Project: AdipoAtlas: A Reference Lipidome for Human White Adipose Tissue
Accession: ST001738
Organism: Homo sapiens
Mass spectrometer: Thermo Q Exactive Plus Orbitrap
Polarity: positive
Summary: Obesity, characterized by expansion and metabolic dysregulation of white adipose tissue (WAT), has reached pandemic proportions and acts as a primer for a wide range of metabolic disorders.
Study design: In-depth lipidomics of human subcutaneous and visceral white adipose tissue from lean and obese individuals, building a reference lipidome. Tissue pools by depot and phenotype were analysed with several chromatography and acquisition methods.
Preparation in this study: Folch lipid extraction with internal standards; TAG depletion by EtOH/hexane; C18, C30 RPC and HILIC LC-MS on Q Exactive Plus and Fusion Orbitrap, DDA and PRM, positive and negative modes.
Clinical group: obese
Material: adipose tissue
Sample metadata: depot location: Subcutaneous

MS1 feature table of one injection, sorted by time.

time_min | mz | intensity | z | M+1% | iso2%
21.67 | 214.095 | 1.6e6 | - | - | -
21.68 | 159.011 | 2.6e6 | - | - | -
21.68 | 895.736 | 1.0e6 | 1 | 63 | -
21.68 | 121.123 | 9.5e5 | - | - | -
21.68 | 164.013 | 9.0e5 | - | - | -
21.68 | 736.645 | 6.9e5 | 1 | 48 | -
21.70 | 149.023 | 2.8e6 | - | - | -
21.70 | 118.065 | 1.8e6 | - | - | -
21.74 | 634.650 | 3.8e6 | 1 | 44 | 11
21.75 | 226.951 | 3.3e6 | - | - | -
21.77 | 656.631 | 2.5e6 | 1 | 48 | 11
21.77 | 647.558 | 6.7e5 | - | - | -
21.77 | 741.600 | 6.5e5 | 1 | 50 | -
21.77 | 214.084 | 1.7e6 | - | - | -
21.77 | 214.095 | 1.6e6 | - | - | -
21.79 | 159.011 | 2.6e6 | - | - | -
21.83 | 144.982 | 5.9e6 | - | - | -
21.83 | 164.013 | 1.0e6 | - | - | -
21.83 | 102.092 | 3.1e6 | - | - | -
21.85 | 199.189 | 1.9e6 | - | - | -
21.85 | 710.629 | 5.7e5 | 1 | 41 | -
21.87 | 141.000 | 5.5e6 | - | - | -
21.88 | 226.951 | 3.7e6 | - | - | -
21.90 | 144.982 | 6.0e6 | - | - | -
21.90 | 159.030 | 1.2e6 | - | - | -
21.91 | 141.000 | 5.3e6 | - | - | -
21.94 | 118.065 | 2.0e6 | - | - | -
21.94 | 160.023 | 9.0e5 | - | - | -
21.96 | 146.980 | 2.5e6 | - | - | -
21.96 | 199.189 | 1.9e6 | - | - | -
21.97 | 118.065 | 2.0e6 | - | - | -
21.99 | 141.000 | 5.5e6 | - | - | -
21.99 | 214.095 | 1.6e6 | - | - | -
22.01 | 672.626 | 4.5e6 | 1 | 42 | 11
22.01 | 805.707 | 2.8e6 | 1 | 65 | 18
22.01 | 650.645 | 2.0e6 | 1 | 47 | 9
22.01 | 114.092 | 1.8e6 | - | - | -
22.01 | 403.357 | 7.0e5 | 1 | 29 | -
22.01 | 688.600 | 6.9e5 | 1 | 39 | -
22.01 | 962.763 | 6.2e5 | - | - | -
22.01 | 829.715 | 5.5e5 | 1 | 61 | -
22.03 | 214.084 | 1.9e6 | - | - | -
22.03 | 158.154 | 1.1e6 | - | - | -
22.03 | 146.980 | 2.6e6 | - | - | -
22.03 | 103.956 | 8.9e5 | - | - | -
22.03 | 632.634 | 6.4e5 | 1 | 44 | -
22.04 | 144.982 | 5.7e6 | - | - | -
22.07 | 141.000 | 5.3e6 | - | - | -
22.07 | 226.951 | 3.7e6 | - | - | -
22.09 | 199.189 | 1.8e6 | - | - | -
22.09 | 721.577 | 1.6e6 | 1 | 52 | 9
22.09 | 699.595 | 1.5e6 | 1 | 43 | 9
22.10 | 118.065 | 1.9e6 | - | - | -
22.11 | 102.092 | 4.0e6 | - | - | -
22.11 | 164.013 | 1.0e6 | - | - | -
22.12 | 159.011 | 3.1e6 | - | - | -
22.14 | 220.935 | 7.0e5 | - | - | -
22.15 | 146.980 | 2.6e6 | - | - | -
22.15 | 214.085 | 2.0e6 | - | - | -
22.15 | 141.000 | 5.9e6 | - | - | -
22.15 | 103.956 | 8.7e5 | - | - | -
22.20 | 159.030 | 1.1e6 | - | - | -
22.23 | 144.982 | 5.6e6 | - | - | -
22.23 | 897.752 | 2.4e6 | 1 | 63 | 22
22.23 | 871.736 | 1.5e6 | 1 | 62 | 18
22.23 | 892.796 | 8.4e5 | 1 | 64 | -
22.23 | 591.496 | 7.9e5 | - | - | -
22.23 | 923.767 | 7.9e5 | 1 | 62 | 24
22.23 | 866.780 | 6.2e5 | 1 | 52 | 19
22.23 | 913.726 | 6.1e5 | 1 | 52 | 23
22.24 | 226.951 | 4.1e6 | - | - | -
22.25 | 118.065 | 2.0e6 | - | - | -
22.27 | 114.092 | 1.8e6 | - | - | -
22.27 | 223.096 | 1.8e6 | - | - | -
22.28 | 226.951 | 3.9e6 | - | - | -
22.29 | 214.084 | 2.1e6 | - | - | -
22.31 | 976.778 | 6.7e5 | 1 | 71 | -
22.34 | 177.055 | 3.5e6 | - | - | -
22.37 | 146.980 | 2.2e6 | - | - | -
22.37 | 199.189 | 1.9e6 | - | - | -
22.37 | 223.096 | 1.7e6 | - | - | -
22.38 | 118.065 | 1.9e6 | - | - | -
22.39 | 743.616 | 2.1e6 | 1 | 48 | 16
22.39 | 702.616 | 7.3e5 | 1 | 47 | -
22.39 | 759.590 | 6.2e5 | - | - | -
22.40 | 664.660 | 4.0e6 | 1 | 49 | 11
22.40 | 738.660 | 2.4e6 | 1 | 49 | 16
22.40 | 646.650 | 1.5e6 | 1 | 39 | 11
22.40 | 712.645 | 1.1e6 | 1 | 52 | 15
22.40 | 717.600 | 8.2e5 | 1 | 56 | 14
22.41 | 146.980 | 2.4e6 | - | - | -
22.41 | 114.092 | 1.8e6 | - | - | -
22.41 | 103.956 | 8.6e5 | - | - | -
22.42 | 159.011 | 3.0e6 | - | - | -
22.42 | 214.085 | 1.8e6 | - | - | -
22.43 | 214.095 | 1.8e6 | - | - | -
22.47 | 764.676 | 2.4e6 | 1 | 57 | 15
22.47 | 790.692 | 1.8e6 | 1 | 54 | 17
22.47 | 769.631 | 2.4e6 | 1 | 50 | 14
22.47 | 795.647 | 1.9e6 | - | - | -
22.47 | 785.605 | 9.1e5 | 1 | 49 | 11
22.50 | 146.980 | 2.1e6 | - | - | -
22.51 | 796.650 | 9.7e5 | - | - | -
22.51 | 811.621 | 6.7e5 | 1 | 53 | 15
22.54 | 226.951 | 3.9e6 | 1 | 4 | -
22.54 | 146.980 | 2.4e6 | - | - | -
22.54 | 141.000 | 5.8e6 | - | - | -
22.54 | 214.085 | 2.2e6 | - | - | -
22.54 | 214.085 | 2.0e6 | - | - | -
22.56 | 338.342 | 8.2e5 | - | - | -
22.57 | 226.951 | 4.0e6 | - | - | -
22.57 | 158.964 | 1.0e6 | - | - | -
22.59 | 170.066 | 6.3e5 | - | - | -
22.60 | 141.000 | 5.4e6 | - | - | -
22.60 | 149.023 | 3.1e6 | - | - | -
22.60 | 118.065 | 1.9e6 | - | - | -
22.60 | 160.023 | 8.4e5 | - | - | -
22.60 | 146.980 | 2.1e6 | - | - | -
22.60 | 114.092 | 1.8e6 | - | - | -
22.61 | 821.663 | 2.5e6 | 1 | 53 | 17
22.61 | 816.707 | 2.1e6 | 1 | 61 | 18
22.61 | 805.706 | 1.9e6 | 1 | 61 | 18
22.61 | 837.637 | 9.4e5 | 1 | 57 | 19
22.61 | 403.357 | 6.1e5 | 1 | 24 | -
22.61 | 827.688 | 5.9e5 | 1 | 60 | 17
22.63 | 159.030 | 1.4e6 | - | - | -
22.68 | 212.074 | 2.7e6 | - | - | -
22.68 | 216.923 | 1.1e6 | - | - | -
22.69 | 146.980 | 2.0e6 | - | - | -
22.70 | 226.951 | 4.2e6 | - | - | -
22.70 | 118.065 | 1.8e6 | - | - | -
22.73 | 158.154 | 1.0e6 | - | - | -
22.74 | 847.678 | 1.1e6 | - | - | -
22.74 | 842.723 | 1.0e6 | 1 | 63 | -
22.75 | 430.914 | 8.3e5 | - | - | -
22.77 | 159.011 | 3.0e6 | - | - | -
22.79 | 848.682 | 6.7e5 | 1 | 36 | -
22.81 | 159.011 | 2.9e6 | - | - | -
22.84 | 215.089 | 2.1e6 | 1 | 7 | -
22.84 | 252.046 | 6.8e5 | - | - | -
22.86 | 146.980 | 1.9e6 | - | - | -
22.86 | 899.767 | 9.5e5 | 1 | 65 | -
22.86 | 284.295 | 6.1e5 | - | - | -
22.87 | 171.149 | 8.4e5 | - | - | -
22.88 | 144.982 | 3.9e6 | - | - | -
22.88 | 102.092 | 3.0e6 | - | - | -
22.88 | 118.065 | 1.8e6 | - | - | -
22.88 | 214.095 | 1.6e6 | - | - | -
22.88 | 899.709 | 9.0e5 | 1 | 59 | -
22.88 | 672.596 | 7.2e5 | 1 | 41 | -
22.88 | 577.480 | 6.2e5 | - | - | -
22.90 | 677.551 | 7.3e5 | 1 | 44 | -
22.92 | 226.951 | 4.2e6 | - | - | -
22.92 | 159.011 | 3.0e6 | - | - | -
22.92 | 236.072 | 2.6e6 | - | - | -
22.92 | 160.023 | 9.4e5 | - | - | -
22.92 | 362.926 | 9.2e5 | - | - | -
22.93 | 873.694 | 1.1e6 | 1 | 69 | -
22.94 | 144.982 | 3.8e6 | - | - | -
22.96 | 214.095 | 1.5e6 | - | - | -
22.97 | 214.085 | 2.0e6 | - | - | -
22.97 | 159.030 | 1.5e6 | - | - | -
22.98 | 149.023 | 3.2e6 | - | - | -
22.98 | 146.980 | 1.9e6 | - | - | -
22.98 | 868.738 | 1.1e6 | 1 | 65 | -
23.00 | 114.092 | 1.7e6 | - | - | -
23.02 | 214.084 | 2.1e6 | - | - | -
23.03 | 787.621 | 1.5e6 | 1 | 41 | -
23.04 | 771.647 | 5.4e6 | 1 | 49 | 14
23.04 | 214.095 | 1.4e6 | - | - | -
23.04 | 813.636 | 1.4e6 | - | - | -
23.05 | 118.065 | 1.9e6 | - | - | -
23.05 | 146.980 | 1.6e6 | - | - | -
23.05 | 102.092 | 3.0e6 | - | - | -
23.05 | 149.023 | 2.7e6 | - | - | -
23.05 | 114.092 | 1.6e6 | 1 | 10 | -
23.05 | 745.631 | 1.4e6 | 1 | 55 | 13
23.06 | 159.011 | 3.1e6 | - | - | -
23.06 | 223.096 | 1.6e6 | - | - | -
23.07 | 741.679 | 2.0e6 | - | - | -
23.10 | 146.980 | 1.6e6 | - | - | -
23.11 | 149.023 | 2.9e6 | - | - | -
23.11 | 114.092 | 1.6e6 | - | - | -
23.11 | 740.676 | 4.1e6 | - | - | -
23.11 | 814.640 | 7.3e5 | 1 | 33 | -
23.12 | 102.092 | 3.2e6 | - | - | -
23.12 | 839.652 | 1.9e6 | 1 | 57 | 16
23.14 | 159.011 | 3.1e6 | - | - | -
23.15 | 144.982 | 3.4e6 | - | - | -
23.18 | 141.000 | 5.5e6 | - | - | -
23.18 | 226.951 | 3.1e6 | - | - | -
23.18 | 159.011 | 3.0e6 | - | - | -
23.18 | 214.095 | 1.4e6 | - | - | -
23.19 | 223.096 | 1.5e6 | - | - | -
23.22 | 141.000 | 5.6e6 | - | - | -
23.22 | 159.011 | 2.9e6 | - | - | -
23.23 | 845.742 | 5.8e6 | - | - | -
23.23 | 849.694 | 4.9e6 | 1 | 53 | -
23.23 | 866.671 | 6.2e5 | 1 | 36 | -
23.24 | 144.982 | 2.9e6 | - | - | -
